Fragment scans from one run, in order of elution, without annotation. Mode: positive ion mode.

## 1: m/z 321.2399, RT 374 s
105.0693[9]; 109.0636[10]; 119.0815[11]; 125.1319[12]; 136.9997[9]; 153.1760[9]; 157.1501[10]; 167.1551[10]; 185.1557[10]; 190.0839[9]; 203.1803[11]; 211.0644[10]; 245.2261[13]; 281.2403[16]; 295.1559[9]; 296.6947[11]; 303.1494[13]; 321.2410[100]

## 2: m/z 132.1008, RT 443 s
86.0942[65]; 87.0992[14]; 91.0792[10]; 99.0117[4]; 100.0190[15]; 108.8664[5]; 110.9755[13]; 111.0216[24]; 112.1218[3]; 118.0195[13]; 122.9770[5]; 132.1017[100]

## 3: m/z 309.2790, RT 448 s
83.0843[49]; 107.0837[38]; 109.0593[37]; 109.1071[38]; 119.0909[36]; 125.1023[38]; 142.1318[37]; 147.1164[39]; 149.1327[59]; 165.1247[46]; 175.1460[39]; 177.1854[38]; 193.1850[43]; 205.1983[41]; 223.2518[42]; 245.2251[79]; 263.2369[100]; 309.2748[66]

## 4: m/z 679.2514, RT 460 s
99.0412[5]; 121.0621[5]; 125.1333[5]; 171.1023[5]; 184.0859[6]; 225.1626[5]; 243.0973[7]; 261.1021[5]; 337.1035[58]; 338.1082[8]; 365.1360[100]; 366.1401[22]; 369.2244[5]; 375.2957[5]; 399.2331[7]; 675.4588[11]; 676.4633[15]; 677.4623[15]

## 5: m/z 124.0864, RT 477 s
83.0590[10]; 105.0285[10]; 106.0742[11]; 124.0860[100]

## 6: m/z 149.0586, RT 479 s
105.0315[23]; 115.9577[1]; 117.9591[8]; 134.1540[4]; 137.1266[3]; 137.1662[2]; 149.0582[100]

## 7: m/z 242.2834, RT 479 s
85.0234[13]; 95.0835[13]; 104.8656[11]; 111.0782[16]; 123.0763[14]; 181.0806[11]; 225.1123[5]; 242.2854[100]

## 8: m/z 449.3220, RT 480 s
103.0355[9]; 110.0644[10]; 117.0928[11]; 135.0673[9]; 151.1115[10]; 152.1445[11]; 155.1045[15]; 162.1406[10]; 165.0824[9]; 174.9857[9]; 233.2218[10]; 242.1579[12]; 245.1553[9]; 262.2609[10]; 411.4276[10]; 415.3844[10]; 447.2936[13]; 449.3249[100]

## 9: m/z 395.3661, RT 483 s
107.1044[34]; 109.1009[61]; 133.0964[35]; 137.1266[35]; 147.1144[53]; 157.1018[50]; 173.1263[55]; 213.1671[34]; 295.2345[49]; 298.2719[34]; 300.2664[36]; 337.1031[32]; 377.3283[70]; 378.3281[42]; 380.3175[33]; 385.7812[34]; 393.3459[64]; 395.3640[100]

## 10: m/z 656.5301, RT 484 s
115.0747[42]; 133.0841[56]; 147.1137[38]; 175.1314[45]; 213.1078[42]; 233.1746[31]; 262.1956[34]; 273.1835[38]; 291.2213[38]; 311.2497[27]; 337.1085[29]; 369.1867[32]; 639.5003[50]; 641.4794[32]; 653.4199[28]; 653.4769[39]; 654.4916[40]; 656.5362[100]

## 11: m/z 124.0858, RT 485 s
95.0875[13]; 109.9853[6]; 124.0861[100]

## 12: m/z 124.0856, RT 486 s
123.0910[8]; 123.9069[3]; 124.0381[9]; 124.0862[100]

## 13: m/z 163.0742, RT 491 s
105.0327[100]; 117.9547[20]; 163.0744[89]

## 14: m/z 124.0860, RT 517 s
84.0438[5]; 87.8771[5]; 89.0700[2]; 124.0861[100]

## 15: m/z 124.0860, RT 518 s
80.9134[4]; 81.9089[4]; 82.9593[5]; 83.0571[3]; 84.0583[5]; 100.9716[4]; 106.0721[4]; 124.0868[100]

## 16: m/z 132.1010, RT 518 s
86.0955[46]; 91.9616[11]; 115.9576[6]; 132.1009[100]

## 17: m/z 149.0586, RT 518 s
105.0318[19]; 106.0352[9]; 121.0272[15]; 134.0158[5]; 149.0589[100]

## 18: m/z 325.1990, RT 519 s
85.0307[9]; 145.0833[10]; 153.0923[10]; 165.1309[10]; 181.1232[9]; 198.1147[11]; 210.1123[11]; 256.2651[10]; 263.2362[10]; 266.2896[11]; 281.1767[11]; 284.2955[35]; 284.3257[13]; 285.0364[12]; 285.2826[14]; 288.0918[10]; 307.1913[9]; 325.1980[100]

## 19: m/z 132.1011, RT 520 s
86.0952[58]; 87.0961[12]; 90.9749[8]; 132.1004[100]

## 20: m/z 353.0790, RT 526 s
101.0576[34]; 104.0834[40]; 119.0845[39]; 151.0945[42]; 152.0979[39]; 176.1130[25]; 176.8841[27]; 183.1058[30]; 232.0788[31]; 259.0221[26]; 268.0639[30]; 309.1248[26]; 333.1659[37]; 333.1949[30]; 335.1826[35]; 351.1260[39]; 351.1717[66]; 351.2147[100]

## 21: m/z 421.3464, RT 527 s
89.0531[11]; 173.1334[10]; 175.1469[16]; 177.1360[9]; 180.9889[25]; 203.1858[19]; 217.1578[74]; 218.1618[18]; 255.2032[12]; 257.1891[9]; 311.1253[12]; 311.2336[12]; 327.2717[13]; 337.2506[13]; 401.2416[11]; 403.3735[12]; 405.3573[13]; 421.3447[100]

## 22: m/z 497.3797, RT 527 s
85.1022[15]; 99.1164[12]; 108.0899[11]; 141.0588[11]; 197.1152[15]; 217.0464[14]; 235.1623[15]; 263.2371[11]; 282.2776[13]; 315.0202[11]; 337.1044[11]; 461.0715[11]; 472.4044[11]; 479.4078[12]; 491.3326[14]; 495.2619[11]; 495.3959[15]; 497.3790[100]

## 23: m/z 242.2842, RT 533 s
99.1166[11]; 113.0944[7]; 158.1135[4]; 166.9317[5]; 175.0962[7]; 177.0640[10]; 183.1381[13]; 185.1044[9]; 208.1463[7]; 209.1225[7]; 214.0844[8]; 224.1203[8]; 225.1392[11]; 242.2851[100]

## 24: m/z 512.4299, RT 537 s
99.0421[22]; 101.0573[12]; 105.0693[12]; 113.0591[18]; 133.1031[12]; 142.9364[12]; 175.1102[33]; 193.1204[27]; 195.1364[37]; 196.1444[21]; 211.1318[100]; 212.1405[13]; 258.2515[14]; 267.1551[12]; 337.1031[13]; 436.3904[18]; 470.3702[12]; 510.4035[14]

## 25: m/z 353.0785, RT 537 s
99.0473[17]; 113.0922[20]; 121.0995[17]; 134.0159[25]; 152.1028[16]; 179.1091[15]; 185.0475[15]; 194.0786[19]; 217.0554[14]; 218.9132[14]; 227.0850[18]; 330.8802[16]; 333.2020[17]; 334.3060[17]; 337.2199[17]; 351.2139[100]; 351.3456[19]; 353.0799[66]

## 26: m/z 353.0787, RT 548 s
85.0968[25]; 111.0761[26]; 151.0993[42]; 189.1123[20]; 205.1344[19]; 216.9237[25]; 238.1042[24]; 292.1550[23]; 319.1265[31]; 333.1624[19]; 333.1912[20]; 334.3097[23]; 350.0762[21]; 351.1478[24]; 351.1613[22]; 351.2136[100]; 351.2648[25]; 353.0800[40]

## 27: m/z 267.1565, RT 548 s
85.0729[11]; 147.1137[13]; 149.0950[12]; 152.0415[11]; 165.1080[10]; 167.1037[12]; 169.1347[12]; 185.1017[12]; 209.0822[8]; 209.1184[23]; 210.1182[8]; 224.1976[8]; 239.1206[10]; 249.1428[7]; 250.1479[7]; 251.1644[7]; 252.9349[6]; 267.1577[100]

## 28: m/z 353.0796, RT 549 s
97.0613[18]; 100.0769[19]; 138.1389[15]; 149.0612[15]; 152.0981[22]; 175.1306[14]; 190.1281[18]; 191.0254[15]; 216.9231[14]; 232.1972[14]; 265.2175[15]; 328.8698[15]; 334.3320[21]; 351.1098[18]; 351.1560[15]; 351.1791[39]; 351.2143[100]; 353.0797[26]

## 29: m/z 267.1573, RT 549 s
105.0266[7]; 111.9558[5]; 122.0663[14]; 146.8416[1]; 161.0114[7]; 169.0445[6]; 191.1161[8]; 209.1141[8]; 222.0245[1]; 228.1410[7]; 231.0596[6]; 249.1477[6]; 249.1903[8]; 249.2311[7]; 250.2206[6]; 265.1819[6]; 267.1555[100]

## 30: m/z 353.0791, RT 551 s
121.0974[23]; 151.0921[23]; 159.1151[24]; 162.0446[21]; 217.9234[23]; 219.8114[32]; 259.1055[25]; 264.2600[28]; 306.1406[22]; 333.1770[31]; 334.3028[23]; 335.3249[20]; 336.2756[32]; 337.1620[24]; 351.1300[22]; 351.1764[57]; 351.2165[100]; 353.0789[47]

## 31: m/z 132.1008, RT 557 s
86.0947[100]; 87.0963[14]; 132.1014[84]

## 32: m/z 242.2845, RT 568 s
81.0925[5]; 85.1005[5]; 179.9750[5]; 195.1437[7]; 198.0843[4]; 207.1324[5]; 209.1600[5]; 215.1299[5]; 225.0975[5]; 227.1271[8]; 228.1078[5]; 229.8826[3]; 242.2854[100]

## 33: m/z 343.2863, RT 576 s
105.0738[18]; 153.1486[10]; 158.1316[10]; 163.1364[100]; 163.1715[8]; 164.1412[11]; 171.1656[8]; 206.1626[10]; 206.9141[8]; 210.1988[8]; 211.1684[9]; 213.2044[8]; 221.1946[12]; 247.2617[9]; 261.2122[9]; 309.3200[13]; 327.3244[12]; 341.3311[11]

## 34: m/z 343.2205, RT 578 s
104.0223[8]; 105.0524[44]; 123.1331[7]; 128.1355[8]; 141.1136[8]; 163.1055[100]; 164.1109[15]; 167.1745[11]; 181.1637[8]; 205.1712[12]; 229.1978[10]; 243.1710[11]; 273.0764[7]; 281.8549[9]; 309.2729[9]; 325.3335[8]; 341.3022[8]; 341.3337[13]

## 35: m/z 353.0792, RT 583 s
103.0719[11]; 134.0920[18]; 151.0970[12]; 153.0531[10]; 179.1306[13]; 216.9180[10]; 226.9542[10]; 254.1252[14]; 284.1649[11]; 293.1671[11]; 312.1765[10]; 333.1951[10]; 335.3102[10]; 351.1212[11]; 351.1510[11]; 351.2118[100]; 351.2640[11]; 353.0777[45]

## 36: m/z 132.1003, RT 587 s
86.0932[19]; 87.0906[11]; 103.9596[7]; 117.1250[1]; 132.1001[100]

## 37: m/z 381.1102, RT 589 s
82.9411[24]; 93.0667[25]; 115.0837[26]; 175.0827[27]; 176.0705[25]; 179.0876[36]; 229.8851[28]; 236.7348[29]; 248.1990[34]; 251.0475[35]; 255.1142[24]; 304.1501[29]; 347.2548[27]; 363.2028[28]; 363.3094[25]; 366.2132[28]; 379.2073[46]; 381.1084[100]

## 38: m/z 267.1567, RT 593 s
142.0894[22]; 167.1116[27]; 187.1194[40]; 189.1124[22]; 191.1050[15]; 198.0619[25]; 207.1438[31]; 210.0492[16]; 227.7537[17]; 249.1436[19]; 251.1552[28]; 252.1232[20]; 265.0490[11]; 265.1396[31]; 267.1570[100]

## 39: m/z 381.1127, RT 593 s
87.0406[100]; 106.9482[52]; 110.0708[35]; 128.9875[29]; 147.0029[42]; 175.0305[37]; 176.0625[42]; 178.9736[58]; 193.0831[45]; 221.1366[37]; 229.2110[36]; 233.1795[45]; 313.1783[41]; 338.2321[31]; 340.1322[42]; 345.2175[39]; 363.3040[36]; 379.2463[30]

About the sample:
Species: Homo sapiens
MS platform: maXis
Preparation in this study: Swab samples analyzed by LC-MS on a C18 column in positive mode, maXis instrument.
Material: skin swab, navel
Method: C18 column, positive mode, maXis
Title: Surferbiome London
